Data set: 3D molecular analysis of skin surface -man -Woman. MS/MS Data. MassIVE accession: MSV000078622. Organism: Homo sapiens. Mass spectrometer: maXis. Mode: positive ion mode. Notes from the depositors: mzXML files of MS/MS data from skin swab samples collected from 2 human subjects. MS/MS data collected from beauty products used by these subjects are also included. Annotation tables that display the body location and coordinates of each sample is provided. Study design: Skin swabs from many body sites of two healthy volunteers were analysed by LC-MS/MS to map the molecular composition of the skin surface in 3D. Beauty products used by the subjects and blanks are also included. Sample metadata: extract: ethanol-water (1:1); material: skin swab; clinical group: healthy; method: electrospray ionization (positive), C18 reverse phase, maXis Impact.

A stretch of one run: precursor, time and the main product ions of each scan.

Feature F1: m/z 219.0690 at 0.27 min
177.0174/100.0, 200.0538/59.6, 115.0393/54.8, 177.0700/49.4, 190.0648/45.9, 192.0503/45.9, 217.1133/43.8, 102.0990/40.4, 189.0423/39.8, 203.1157/39.1

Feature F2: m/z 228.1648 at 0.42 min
120.0808/100.0, 168.0718/70.9, 111.1146/67.5, 129.0516/60.5, 157.9905/60.5, 209.1827/57.0, 116.0731/55.8, 163.0939/55.8, 202.9977/53.5, 173.1089/50.0

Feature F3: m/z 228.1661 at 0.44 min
226.1164/100.0, 150.0605/88.3, 209.1545/88.3, 209.0947/86.7, 145.1191/83.4, 148.0658/81.7, 112.0415/80.0, 121.0828/80.0, 166.0835/76.7, 209.0730/73.3

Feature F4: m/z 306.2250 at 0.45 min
147.0773/100.0, 221.0726/65.2, 130.0480/62.0, 160.1387/62.0, 229.0555/57.6, 143.9922/56.5, 288.1125/56.5, 219.1426/55.4, 184.0912/53.3, 203.1137/52.2

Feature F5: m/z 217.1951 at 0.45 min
132.1008/100.0, 173.1252/67.5, 177.0054/65.0, 215.1384/62.5, 215.0718/60.0, 136.0703/57.5, 171.9951/43.8, 122.1626/38.8, 173.0406/38.8, 102.9467/32.5

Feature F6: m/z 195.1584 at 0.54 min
126.9508/100.0, 102.9467/94.8, 153.9839/94.8, 152.9608/91.3, 193.1066/82.5, 177.1273/80.7, 166.0653/73.7, 174.9517/68.4, 192.9711/68.4, 154.9832/65.0

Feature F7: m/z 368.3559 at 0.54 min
218.1726/100.0, 161.1325/23.1, 340.1454/23.1, 160.1303/22.7, 258.0946/22.7, 274.9244/22.7, 219.1771/20.9, 225.0733/19.6, 233.2338/19.6, 310.0209/19.6

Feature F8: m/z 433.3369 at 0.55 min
228.1196/100.0, 230.1243/21.5, 229.1201/18.1, 391.1951/14.6, 227.8223/14.4, 229.1470/13.0, 367.2256/12.5, 397.8316/12.5, 120.0842/12.2, 425.1863/12.0

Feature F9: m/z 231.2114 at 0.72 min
229.1528/100.0, 188.1165/56.7, 139.9967/34.4, 90.9416/33.8, 229.1217/33.8, 200.1694/30.6, 192.9843/28.0, 105.9363/27.4, 229.0226/24.8, 113.9582/24.2

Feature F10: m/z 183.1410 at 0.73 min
181.0703/100.0, 167.0671/59.6, 171.1611/56.7, 181.1788/56.7, 146.1159/53.9, 141.9620/45.2, 142.9602/45.2, 181.0449/43.3, 181.1065/40.4, 97.9668/38.5

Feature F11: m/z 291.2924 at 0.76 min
142.1210/100.0, 160.1301/96.1, 115.9552/70.5, 274.7003/65.4, 244.0794/60.3, 275.1028/57.7, 229.0883/56.4, 251.0934/56.4, 229.1641/53.9, 161.1301/50.0

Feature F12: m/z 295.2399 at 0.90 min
293.2431/100.0, 160.1329/49.8, 234.0607/26.7, 272.0540/18.9, 121.1001/17.4, 142.1282/17.1, 122.0810/16.0, 122.0964/16.0, 164.1013/15.7, 214.9664/15.7

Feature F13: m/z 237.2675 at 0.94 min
235.0544/100.0, 221.1285/56.1, 119.0895/52.1, 137.0592/47.9, 207.1178/47.9, 220.1323/45.9, 221.2262/44.9, 234.9964/43.9, 166.0890/39.8, 133.9689/36.7

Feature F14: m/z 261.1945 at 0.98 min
221.0261/100.0, 152.0855/98.1, 198.1075/90.4, 243.2245/90.4, 159.0749/86.5, 158.8366/82.7, 244.1253/82.7, 105.0102/75.0, 246.2286/75.0, 245.0933/71.1

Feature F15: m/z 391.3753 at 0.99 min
389.2040/100.0, 161.0842/55.9, 387.8322/52.9, 258.1164/48.0, 370.9408/48.0, 132.1028/43.1, 231.0925/43.1, 331.1830/43.1, 372.1990/41.2, 176.1140/38.2

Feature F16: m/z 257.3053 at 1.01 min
239.1464/100.0, 223.0531/85.9, 142.9397/79.6, 214.0366/75.0, 128.9878/70.3, 165.0867/70.3, 223.0947/68.7, 153.1278/60.9, 170.0066/57.8, 237.9401/56.2

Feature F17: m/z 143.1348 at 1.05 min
125.0987/100.0, 135.0839/53.7, 114.0408/46.3, 131.9612/38.9, 107.0883/33.7, 125.9526/31.6

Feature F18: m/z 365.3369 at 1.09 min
205.0971/100.0, 142.1212/64.0, 244.9876/54.0, 167.0693/51.0, 149.0237/50.0, 363.1938/50.0, 363.2393/49.0, 277.0167/48.0, 319.0768/43.0, 183.0906/40.0

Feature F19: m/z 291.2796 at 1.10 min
160.1310/100.0, 142.1189/79.8, 156.0303/59.6, 143.1242/52.1, 289.1739/51.1, 155.9706/50.0, 157.0835/48.9, 289.2186/47.9, 220.1679/45.8, 274.2115/45.8

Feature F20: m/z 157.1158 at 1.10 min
128.9541/100.0, 110.0722/89.1, 141.0885/87.3, 142.0643/83.7, 98.0631/78.2, 155.0623/74.6, 153.0025/63.7, 141.9552/58.2, 155.0871/56.4, 127.1593/25.5

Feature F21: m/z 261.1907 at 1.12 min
132.0991/100.0, 133.1076/33.2, 194.1227/22.3, 243.2342/20.0, 105.0654/18.2, 244.1507/18.2, 159.0903/17.3, 216.1208/17.3, 244.0356/16.4, 157.0811/15.5

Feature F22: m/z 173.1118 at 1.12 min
114.0876/100.0, 98.0967/98.2, 145.0376/87.2, 130.0571/80.0, 134.9868/78.2, 153.0838/72.7, 158.0029/72.7, 149.8656/70.9, 150.0093/67.3, 158.1129/63.6

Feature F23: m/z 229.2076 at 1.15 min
183.1097/100.0, 227.0750/56.4, 186.9589/52.1, 227.1601/52.1, 157.1086/48.9, 184.1223/48.9, 118.0861/47.9, 104.0764/44.7, 211.1586/44.7, 113.9644/42.6

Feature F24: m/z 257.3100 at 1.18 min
236.9317/100.0, 225.1448/93.6, 218.9650/87.3, 242.0191/78.8, 137.9765/74.5, 239.1947/72.3, 174.9911/63.8, 194.0118/61.7, 244.1165/61.7, 167.0617/51.1

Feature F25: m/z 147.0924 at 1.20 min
129.1188/100.0, 119.0788/42.1, 120.1125/39.5, 92.8798/37.7, 110.0034/26.3, 111.1019/25.4, 127.0764/23.7, 131.0439/21.1

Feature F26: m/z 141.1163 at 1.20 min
125.0968/100.0, 125.0365/62.5, 118.0431/59.4, 125.1166/57.3, 139.0375/53.1, 139.0892/50.0, 108.0854/46.9, 121.1048/45.8, 107.0843/44.8, 122.9756/43.8

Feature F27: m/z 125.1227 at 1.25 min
107.0843/100.0, 109.0662/48.9, 105.0696/46.7, 108.8834/34.4, 97.1020/20.0

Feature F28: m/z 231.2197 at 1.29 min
183.1157/100.0, 229.1186/77.0, 190.9609/69.9, 164.9515/58.4, 186.0891/56.6, 213.0569/56.6, 123.0461/47.8, 131.9269/46.9, 152.0685/46.0, 115.9743/42.5

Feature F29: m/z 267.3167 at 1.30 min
98.0631/100.0, 195.0248/93.2, 265.1791/88.2, 154.9855/84.7, 227.0179/83.0, 205.0952/81.4, 111.1144/74.5, 125.0987/66.1, 250.0786/62.7, 130.9960/61.0

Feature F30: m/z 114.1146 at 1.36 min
102.0663/100.0, 110.9750/97.8, 100.0199/53.4, 97.0667/44.5

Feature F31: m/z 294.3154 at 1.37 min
160.1343/100.0, 220.9277/46.2, 177.0877/45.3, 231.1173/44.3, 204.9216/41.5, 120.0951/36.8, 143.1267/36.8, 183.0962/35.8, 225.0703/34.0, 233.0393/34.0

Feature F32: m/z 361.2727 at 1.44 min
230.1093/100.0, 273.0567/62.7, 122.0595/53.9, 112.0373/47.1, 232.0743/44.1, 273.0074/43.1, 170.0459/39.2, 333.1387/38.2, 246.0669/37.3, 250.0915/37.3

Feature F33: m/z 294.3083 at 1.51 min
160.1339/100.0, 142.1237/85.6, 109.1036/69.7, 139.0422/64.5, 180.1007/63.2, 250.0757/63.2, 182.0771/61.9, 129.8711/59.2, 123.0815/57.9, 112.1510/54.0

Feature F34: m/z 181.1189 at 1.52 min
141.9580/100.0, 97.9683/53.7, 137.0640/41.8, 140.9509/38.8, 159.9701/38.1, 172.0367/36.6, 166.0652/35.8, 118.9449/35.1, 155.1020/34.3, 168.0276/32.8

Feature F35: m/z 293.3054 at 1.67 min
160.1304/100.0, 291.0786/51.6, 123.0452/45.8, 139.0392/35.4, 166.1702/33.2, 165.0638/27.3, 230.0652/27.3, 184.9775/25.6, 233.1270/23.3, 91.0534/22.4

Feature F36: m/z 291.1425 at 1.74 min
139.0393/100.0, 123.0510/32.2, 274.0738/29.9, 106.1125/22.1, 165.0562/22.1, 163.0556/18.8, 135.0401/18.2, 160.1321/17.9, 179.7911/17.5, 203.0639/17.5

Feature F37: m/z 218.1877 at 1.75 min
117.9739/100.0, 186.9263/97.9, 193.0015/93.9, 183.0962/89.8, 156.1274/81.6, 158.0905/81.6, 167.1056/71.4, 201.0063/69.4, 195.0222/67.4, 174.9885/53.1

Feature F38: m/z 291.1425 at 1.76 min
139.0376/100.0, 160.1329/86.7, 165.0522/78.2, 123.0444/57.0, 140.0436/56.3, 137.0384/35.2, 133.0402/34.5, 146.1156/32.7, 78.0932/30.9, 245.0626/30.9

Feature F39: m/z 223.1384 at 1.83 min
95.0887/100.0, 158.9146/92.9, 207.0228/85.7, 221.0811/80.4, 129.1056/78.6, 181.9830/78.6, 190.0847/75.0, 154.0629/73.2, 205.0155/69.6, 137.0944/67.9

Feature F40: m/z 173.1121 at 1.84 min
119.0201/100.0, 130.9641/75.8, 157.9978/74.2, 171.0984/69.4, 157.9703/66.1, 116.9730/64.5, 149.9801/62.9, 150.0117/61.3, 141.0888/56.4, 158.1204/51.6

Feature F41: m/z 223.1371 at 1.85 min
141.0178/100.0, 145.1046/94.4, 202.9717/90.7, 214.1300/83.3, 221.1108/83.3, 182.9721/81.5, 144.9919/74.1, 179.0152/72.2, 221.0753/72.2, 179.1137/68.5

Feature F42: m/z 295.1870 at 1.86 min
160.1338/100.0, 166.0856/68.8, 293.2446/62.4, 278.0975/44.8, 232.1952/43.5, 120.0814/40.3, 130.0534/33.1, 101.0594/29.2, 186.0890/27.9, 249.0317/27.9

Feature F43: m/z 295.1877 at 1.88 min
166.0817/100.0, 160.1300/92.4, 120.0778/54.5, 161.1344/40.0, 119.0482/37.9, 142.1266/36.5, 146.1155/36.5, 278.0974/33.8, 221.1167/29.7, 277.8950/29.7

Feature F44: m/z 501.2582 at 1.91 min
249.1605/100.0, 403.2437/88.7, 293.2149/84.9, 137.0593/79.3, 293.1877/79.3, 297.1606/79.3, 211.0948/77.3, 413.0574/77.3, 445.1316/68.0, 450.2096/68.0

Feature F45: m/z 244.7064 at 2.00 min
201.1329/100.0, 217.1310/83.9, 189.0871/74.2, 206.9345/72.6, 99.0449/67.7, 128.0809/66.1, 151.0052/66.1, 229.1033/64.5, 225.1445/62.9, 201.0172/48.4

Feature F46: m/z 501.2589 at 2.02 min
206.9744/100.0, 491.6839/89.3, 300.1383/85.7, 111.0764/76.8, 315.1216/73.2, 381.2409/73.2, 295.1737/71.4, 185.0775/69.6, 299.1462/69.6, 245.2428/67.8

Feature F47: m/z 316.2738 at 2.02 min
202.1302/100.0, 223.1035/87.1, 281.0986/80.6, 153.0613/79.0, 216.1759/79.0, 267.0453/72.6, 263.1022/70.9, 102.0901/69.3, 269.0294/67.7, 256.0837/64.5

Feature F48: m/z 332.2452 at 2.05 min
241.1059/100.0, 152.1393/76.7, 114.1021/72.6, 295.1973/72.6, 245.1210/71.3, 188.0646/67.2, 207.1374/67.2, 290.0231/67.2, 299.1528/67.2, 315.1212/67.2

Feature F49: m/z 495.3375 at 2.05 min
185.0783/100.0, 347.1320/86.8, 299.1459/79.1, 346.1084/58.3, 461.3051/58.3, 302.1237/57.1, 335.1271/57.1, 405.0789/50.5, 215.1411/49.4, 211.1174/43.9

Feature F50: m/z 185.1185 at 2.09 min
123.0805/100.0, 97.9682/96.9, 183.0994/90.6, 165.0903/79.0, 162.0933/73.7, 141.9559/68.4, 167.0767/65.3, 167.1080/58.9, 113.9619/57.9, 139.0676/54.7

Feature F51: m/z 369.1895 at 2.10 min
333.1266/100.0, 137.0637/82.5, 167.0721/82.5, 367.1404/77.8, 327.0201/74.6, 362.6775/74.6, 93.0004/73.0, 313.0194/69.8, 212.1017/68.3, 209.0004/65.1

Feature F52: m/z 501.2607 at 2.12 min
299.1426/100.0, 233.0719/76.6, 291.1461/71.4, 171.0276/66.2, 153.1006/62.3, 433.2159/62.3, 250.9095/61.1, 315.1249/59.8, 357.1879/59.8, 499.2360/59.8

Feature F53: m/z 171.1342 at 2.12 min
169.0460/100.0, 141.0515/48.6, 160.0551/45.1, 125.0583/33.8, 158.0573/31.7, 94.0338/28.9, 132.0021/25.3, 133.0627/23.2, 126.0283/13.4

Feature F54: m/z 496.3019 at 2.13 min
185.0786/100.0, 281.1043/38.7, 209.0821/35.6, 486.8415/25.3, 483.2213/21.2, 297.1367/18.5, 186.0859/18.2, 272.1555/17.5, 153.0541/16.4, 400.1397/16.4

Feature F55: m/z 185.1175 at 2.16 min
153.0535/100.0, 183.0983/85.5, 139.0371/77.7, 108.9723/73.7, 113.0375/69.8, 142.9596/69.8, 145.1042/65.8, 161.9844/65.8, 183.0579/64.5, 126.0216/63.2

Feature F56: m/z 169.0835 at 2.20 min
167.0652/100.0, 123.0417/65.5, 133.0834/65.5, 164.8898/59.5, 111.0096/58.3, 111.0764/57.2, 125.0584/48.8, 111.0386/47.6, 116.9318/40.5, 135.0743/32.1

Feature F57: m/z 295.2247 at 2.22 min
293.2428/100.0, 136.0745/81.5, 235.0998/71.3, 273.1216/63.9, 119.0546/59.3, 278.1402/50.9, 143.1239/48.1, 173.0453/41.7, 160.1315/40.7, 257.2601/39.8

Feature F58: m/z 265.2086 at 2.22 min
263.1396/100.0, 248.0900/68.0, 147.1080/64.0, 189.0513/64.0, 128.1709/62.6, 137.0963/60.0, 217.0984/60.0, 101.1112/58.6, 205.0976/58.6, 253.1749/57.3

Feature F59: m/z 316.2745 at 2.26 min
179.0307/100.0, 264.0946/81.8, 197.0834/76.1, 167.0733/68.2, 263.0970/65.9, 220.0788/63.6, 256.1185/61.4, 297.0946/60.2, 149.0549/57.9, 169.0813/57.9

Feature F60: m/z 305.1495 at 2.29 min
137.0571/100.0, 305.1491/56.3, 138.0566/40.2, 94.9779/31.7, 167.0665/30.7, 259.0667/28.1, 184.9990/26.1, 277.0829/25.1, 151.0075/23.1, 159.0824/23.1

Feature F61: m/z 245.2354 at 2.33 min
197.1184/100.0, 211.1344/62.1, 106.0793/58.9, 178.1160/56.9, 151.1102/52.6, 158.1275/52.6, 119.1545/49.5, 243.2088/48.4, 162.1162/47.4, 243.1217/45.3

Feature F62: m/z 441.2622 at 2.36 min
169.0582/100.0, 192.0594/96.8, 241.1094/87.1, 439.1974/75.8, 263.1217/72.6, 185.0722/71.0, 239.0650/71.0, 439.3225/71.0, 439.7314/71.0, 179.1748/69.4

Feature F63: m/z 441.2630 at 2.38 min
398.4065/100.0, 404.2189/79.2, 434.7213/79.2, 219.8548/77.8, 315.1888/75.0, 109.0680/72.2, 248.7865/70.8, 267.1299/70.8, 325.2451/70.8, 176.0928/69.5

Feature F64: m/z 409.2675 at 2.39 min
173.1293/100.0, 210.1069/98.3, 213.1001/91.4, 231.1288/91.4, 158.9971/89.7, 393.0148/87.9, 314.3239/84.5, 143.0835/82.8, 171.9634/82.8, 213.0478/82.8

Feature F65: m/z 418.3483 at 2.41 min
401.2331/100.0, 402.2425/84.2, 413.2185/51.2, 245.1929/47.2, 329.0856/44.1, 369.2141/42.5, 271.1290/41.7, 363.2160/41.7, 243.1405/40.9, 410.9603/40.9

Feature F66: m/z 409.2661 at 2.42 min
268.0835/100.0, 384.7029/98.4, 399.2247/96.8, 165.1045/91.9, 326.0995/90.3, 80.1160/88.7, 168.9778/88.7, 233.1084/85.5, 283.1039/82.3, 321.2126/79.1

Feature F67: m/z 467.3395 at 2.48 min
279.1278/100.0, 243.1344/48.5, 409.0544/46.2, 464.4697/46.2, 305.1096/43.9, 463.9852/43.9, 328.6598/43.1, 380.2275/40.0, 285.1469/39.2, 464.2639/39.2

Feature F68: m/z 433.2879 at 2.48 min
155.0695/100.0, 234.0605/93.6, 209.0783/90.5, 322.0479/90.5, 431.7306/88.9, 227.0654/87.3, 225.1473/85.7, 135.0466/82.5, 280.0952/82.5, 186.0345/79.4

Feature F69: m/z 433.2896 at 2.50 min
261.0852/100.0, 423.6597/98.3, 210.9498/90.2, 122.0743/88.5, 304.0828/85.2, 405.8967/85.2, 214.1033/83.6, 303.1624/81.9, 427.7164/81.9, 313.0793/78.7

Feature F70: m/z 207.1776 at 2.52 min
167.1076/100.0, 203.0308/98.1, 195.0799/94.4, 161.0865/92.6, 168.0504/92.6, 190.0348/79.6, 141.0884/74.1, 189.0320/74.1, 189.0512/72.2, 176.9705/70.4

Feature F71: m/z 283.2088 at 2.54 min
265.1378/100.0, 281.1323/82.2, 224.0584/41.7, 162.0020/36.8, 203.0591/35.6, 207.0686/34.3, 135.1182/32.5, 216.0147/30.1, 278.9603/29.4, 170.1283/28.8

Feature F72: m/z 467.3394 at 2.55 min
283.1469/100.0, 267.1783/87.0, 198.1492/81.8, 225.0843/81.8, 197.1336/76.6, 465.2106/71.5, 127.0378/68.8, 181.0520/67.5, 192.0812/66.2, 299.0633/63.6

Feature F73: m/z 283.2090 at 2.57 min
281.1331/100.0, 251.0825/70.8, 227.0741/27.1, 248.9494/25.8, 103.0533/25.3, 242.0461/23.1, 207.1345/22.7, 209.0550/22.3, 235.1057/21.4, 242.0740/21.0

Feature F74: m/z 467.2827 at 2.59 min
80.9624/100.0, 454.0122/100.0, 303.0894/93.9, 282.1334/83.1, 225.9330/81.5, 330.0063/81.5, 239.0522/78.5, 271.1253/76.9, 369.8524/76.9, 449.2966/76.9

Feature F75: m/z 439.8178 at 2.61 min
437.2358/100.0, 438.2387/42.7, 435.2252/38.9, 430.7265/36.6, 430.4661/27.3, 110.0717/22.1, 435.4796/21.6, 434.9722/17.6, 129.1013/17.2, 437.8347/15.3

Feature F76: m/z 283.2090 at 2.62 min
281.1350/100.0, 191.1085/45.0, 265.1413/42.8, 223.1254/34.1, 125.0603/29.1, 187.1730/26.4, 244.2237/24.2, 159.0719/23.6, 193.9914/23.1, 194.1134/21.4

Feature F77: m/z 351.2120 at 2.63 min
100.0452/100.0, 128.9580/98.1, 143.1235/98.1, 263.0789/92.3, 103.0512/88.5, 349.1913/86.6, 129.1050/84.6, 249.1751/82.7, 121.0603/80.8, 349.1620/75.0

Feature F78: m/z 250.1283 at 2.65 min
110.9733/100.0, 173.1286/98.1, 126.9702/96.2, 139.0766/94.2, 157.0852/84.6, 204.0097/84.6, 193.0528/80.8, 223.0195/80.8, 204.0438/76.9, 207.0395/76.9

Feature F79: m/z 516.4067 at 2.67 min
499.2713/100.0, 498.2523/39.6, 141.1045/33.7, 437.1003/32.2, 513.9931/31.2, 488.6948/30.7, 514.2864/30.2, 195.0793/29.7, 133.0853/27.2, 278.0928/27.2

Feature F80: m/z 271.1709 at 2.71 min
257.0863/100.0, 123.1180/83.1, 197.0908/76.0, 117.9577/74.6, 193.0855/74.6, 260.0719/73.2, 185.0488/70.4, 113.0708/66.2, 235.2511/64.8, 140.0778/63.4

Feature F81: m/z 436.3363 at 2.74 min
110.0733/100.0, 418.2401/88.8, 226.0842/77.5, 136.0750/75.0, 387.7586/72.5, 287.0567/67.5, 403.1042/67.5, 419.2479/67.5, 303.1119/65.0, 414.2315/65.0

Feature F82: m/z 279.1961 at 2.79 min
237.0958/100.0, 211.0759/91.0, 147.1039/75.6, 277.1058/75.6, 173.0329/70.5, 258.1005/69.2, 144.0546/66.6, 128.0613/65.4, 143.0841/65.4, 210.0726/65.4

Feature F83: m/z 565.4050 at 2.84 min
290.1655/100.0, 563.1724/100.0, 563.1307/83.5, 234.0149/75.3, 362.9498/70.6, 440.1221/63.5, 179.1218/61.2, 136.0741/60.0, 267.1589/58.8, 338.0440/58.8

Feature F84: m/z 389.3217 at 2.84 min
195.0719/100.0, 230.1073/97.8, 99.0594/65.6, 112.0608/65.6, 194.0699/64.5, 210.0983/58.9, 372.2336/57.8, 149.0240/55.6, 314.3056/53.3, 342.1028/53.3

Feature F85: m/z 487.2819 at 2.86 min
271.0775/100.0, 239.0880/38.2, 272.0825/30.0, 335.1560/15.5, 407.1074/15.0, 291.1324/14.0, 319.8405/14.0, 102.0888/13.7, 134.0592/13.4, 467.7892/13.4

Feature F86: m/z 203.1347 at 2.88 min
115.0402/100.0, 158.0230/53.4, 158.1181/47.6, 158.0505/45.6, 129.0176/44.7, 186.1462/43.7, 107.0847/35.9, 157.0495/34.0

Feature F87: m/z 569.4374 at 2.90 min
323.1464/100.0, 523.1154/70.7, 567.3671/61.6, 311.7249/60.6, 472.6744/60.6, 198.0714/58.6, 514.3181/58.6, 181.0480/56.6, 190.2191/56.6, 109.0624/55.6

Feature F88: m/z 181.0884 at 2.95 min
125.0277/100.0, 165.0894/50.5, 108.0187/49.5, 159.0651/49.5, 159.9741/49.5, 138.0304/47.7, 95.9721/46.8, 105.0678/46.8, 176.9284/46.8, 97.9749/44.0

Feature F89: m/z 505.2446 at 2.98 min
472.7037/100.0, 267.9690/95.1, 500.9737/93.5, 103.0520/90.2, 267.1520/88.5, 415.1120/85.2, 428.1427/85.2, 109.0996/83.6, 149.1258/83.6, 177.0051/83.6

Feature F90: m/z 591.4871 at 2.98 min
133.0866/100.0, 397.2462/73.6, 371.2319/61.3, 159.1027/59.4, 517.0873/57.6, 512.3016/55.7, 427.1262/52.8, 489.6667/52.8, 221.1429/50.9, 177.1092/48.1

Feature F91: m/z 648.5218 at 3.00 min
631.3562/100.0, 632.3635/97.8, 343.1016/81.5, 458.2393/73.9, 266.1565/68.4, 632.3012/66.3, 181.0507/60.8, 259.1275/55.4, 519.6969/55.4, 163.0628/54.3

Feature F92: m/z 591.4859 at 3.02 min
177.1112/100.0, 500.2608/63.9, 341.6751/60.2, 588.8242/55.5, 589.5004/53.7, 477.5833/51.8, 544.1954/50.9, 246.2029/49.0, 173.1213/48.1, 207.7994/48.1

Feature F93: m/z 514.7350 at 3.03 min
267.1553/100.0, 199.0550/53.5, 181.0463/42.5, 343.1014/41.7, 182.0496/36.4, 171.1084/34.2, 484.3086/32.0, 283.1533/29.4, 167.8880/26.8, 271.1001/26.3

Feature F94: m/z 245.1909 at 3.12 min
198.1836/100.0, 183.1023/67.0, 227.1285/57.0, 171.0978/48.7, 204.1122/45.4, 225.0957/40.5, 214.0824/39.6, 128.0629/38.0, 107.0842/37.2, 151.1102/36.3

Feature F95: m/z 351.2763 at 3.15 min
310.0887/100.0, 319.0935/41.9, 340.7037/39.5, 188.1027/25.7, 340.2079/22.2, 166.0924/21.6, 349.7185/21.4, 177.1107/21.1, 210.1105/18.7, 167.0680/18.4

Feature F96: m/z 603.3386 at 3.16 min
282.0958/100.0, 494.4155/95.7, 452.6750/88.7, 427.1295/83.1, 107.0863/81.7, 428.1254/81.7, 582.2793/78.9, 584.6058/78.9, 553.7860/76.0, 237.0222/74.6

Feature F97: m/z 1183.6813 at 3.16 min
603.2021/100.0, 605.2111/20.1, 604.2077/13.3, 204.8749/11.7, 423.1412/11.3, 698.3370/11.3, 400.2688/10.0, 393.1857/9.4, 303.0953/9.0, 253.8647/8.6

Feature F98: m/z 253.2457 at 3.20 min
175.1474/100.0, 155.0720/71.4, 119.0506/65.0, 251.1548/62.3, 171.0979/58.4, 199.0185/58.4, 205.0830/57.1, 105.0717/54.6, 189.1113/54.6, 193.0781/54.6

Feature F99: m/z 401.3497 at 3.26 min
395.2253/100.0, 392.7470/63.2, 395.7221/59.7, 393.2469/56.1, 384.2296/42.8, 254.1435/24.8, 396.2245/23.5, 384.7367/22.6, 385.2367/22.4, 265.1598/20.2

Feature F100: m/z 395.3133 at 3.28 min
243.1482/100.0, 254.1373/90.5, 393.2227/87.1, 375.2009/85.4, 392.7417/81.1, 393.1862/80.2, 393.2565/75.0, 340.2121/64.6, 201.7620/56.9, 193.0861/56.1

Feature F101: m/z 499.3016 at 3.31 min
497.1819/100.0, 151.0342/67.8, 139.0373/64.3, 497.2235/49.6, 167.0716/46.2, 193.0919/44.7, 497.2801/42.6, 397.4790/40.6, 481.7691/39.9, 280.1274/35.7

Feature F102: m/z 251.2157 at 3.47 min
249.1411/100.0, 211.1258/59.8, 249.1059/57.6, 145.0397/52.2, 243.0840/52.2, 208.9886/47.8, 235.1389/47.8, 99.0452/46.7, 134.8434/46.7, 215.1117/46.7

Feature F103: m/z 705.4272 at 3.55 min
181.0490/100.0, 343.1006/57.2, 344.1063/26.6, 703.3688/26.3, 159.0774/22.7, 173.0820/20.4, 703.1215/20.1, 181.0762/19.7, 140.0434/19.4, 342.2049/19.4

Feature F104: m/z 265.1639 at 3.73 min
205.0850/100.0, 217.0844/82.8, 115.0528/53.4, 161.0525/52.1, 128.0592/49.7, 173.0567/48.5, 95.0502/42.9, 235.0953/42.3, 130.0532/39.3, 116.0621/35.0

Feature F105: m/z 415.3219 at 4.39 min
227.1293/100.0, 208.1414/68.4, 190.0956/65.2, 411.1003/58.9, 367.1321/52.6, 387.1376/52.6, 146.0389/50.5, 226.0830/50.5, 146.0894/49.4, 155.0997/49.4

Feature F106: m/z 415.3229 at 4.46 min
171.1005/100.0, 227.1248/71.9, 111.0726/69.5, 399.2425/69.5, 124.0814/68.2, 193.0587/67.0, 146.0890/64.6, 133.0804/62.2, 167.0767/61.0, 395.2682/61.0

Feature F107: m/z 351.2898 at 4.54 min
349.1967/100.0, 309.1124/35.3, 171.1191/34.7, 306.8319/33.7, 117.0530/30.6, 222.1147/28.0, 219.0321/26.9, 199.1424/26.4, 307.6691/25.9, 140.8432/24.4

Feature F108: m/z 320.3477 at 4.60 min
302.2638/100.0, 284.2670/85.1, 229.0942/53.7, 234.0881/52.1, 296.1867/44.6, 197.0979/42.1, 203.1419/40.5, 260.1633/40.5, 166.0192/38.8, 243.1065/38.8

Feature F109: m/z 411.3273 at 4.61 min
409.2535/100.0, 117.0553/38.4, 210.1157/33.1, 210.9675/31.4, 320.6776/29.7, 193.1202/28.5, 317.1557/27.9, 409.2280/27.9, 362.1580/26.7, 303.0549/26.2

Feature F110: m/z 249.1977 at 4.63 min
217.1208/100.0, 153.0470/59.1, 160.0633/58.1, 239.1695/47.3, 247.1662/43.0, 205.1036/40.9, 209.9513/39.8, 238.0966/38.7, 205.1549/37.6, 247.1270/37.6

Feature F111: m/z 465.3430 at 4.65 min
463.2166/100.0, 236.1233/71.7, 209.1534/70.6, 206.1195/61.2, 220.1737/61.2, 281.2019/61.2, 281.3054/61.2, 462.7885/61.2, 97.0260/60.0, 163.0607/58.8

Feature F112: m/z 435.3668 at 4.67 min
433.2178/100.0, 433.2545/91.0, 221.0784/74.0, 342.9615/57.0, 165.0592/56.0, 421.6628/56.0, 399.2290/53.0, 233.0877/49.0, 381.2056/49.0, 387.1696/49.0

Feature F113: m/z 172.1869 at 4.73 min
143.1078/100.0, 128.1062/89.4, 114.9953/85.9, 129.0947/77.2, 131.9980/77.2, 170.0900/73.7, 140.0156/63.1, 153.0249/59.6, 131.0807/54.4, 130.0120/21.0

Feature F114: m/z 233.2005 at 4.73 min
200.1356/100.0, 227.0656/84.2, 142.0504/82.5, 149.0921/82.5, 124.1306/80.7, 179.1778/80.7, 153.0815/77.2, 191.1287/75.4, 197.0811/75.4, 231.1016/71.9

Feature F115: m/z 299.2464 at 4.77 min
240.2307/100.0, 147.9886/26.8, 219.1091/23.4, 224.1305/20.0, 221.1819/19.6, 237.1918/19.6, 109.0417/18.7, 241.2331/18.7, 105.0007/18.3, 153.0152/17.9

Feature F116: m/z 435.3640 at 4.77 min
433.2575/100.0, 433.2080/57.1, 432.7349/28.3, 373.2375/26.9, 414.2216/25.0, 225.0998/24.5, 307.1463/23.6, 356.1579/23.6, 383.2167/23.6, 318.1845/23.1

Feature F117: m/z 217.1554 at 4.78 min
174.9925/100.0, 152.1474/60.5, 119.0814/57.2, 129.0495/50.6, 197.1148/50.6, 157.0988/49.4, 149.9780/41.8, 171.0179/36.3, 156.8645/22.0

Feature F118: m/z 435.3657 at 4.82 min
433.2588/100.0, 213.0716/83.1, 264.1268/76.0, 324.1836/74.6, 393.0458/70.4, 397.2509/70.4, 292.0879/69.0, 231.0929/67.6, 369.1948/67.6, 387.2285/67.6
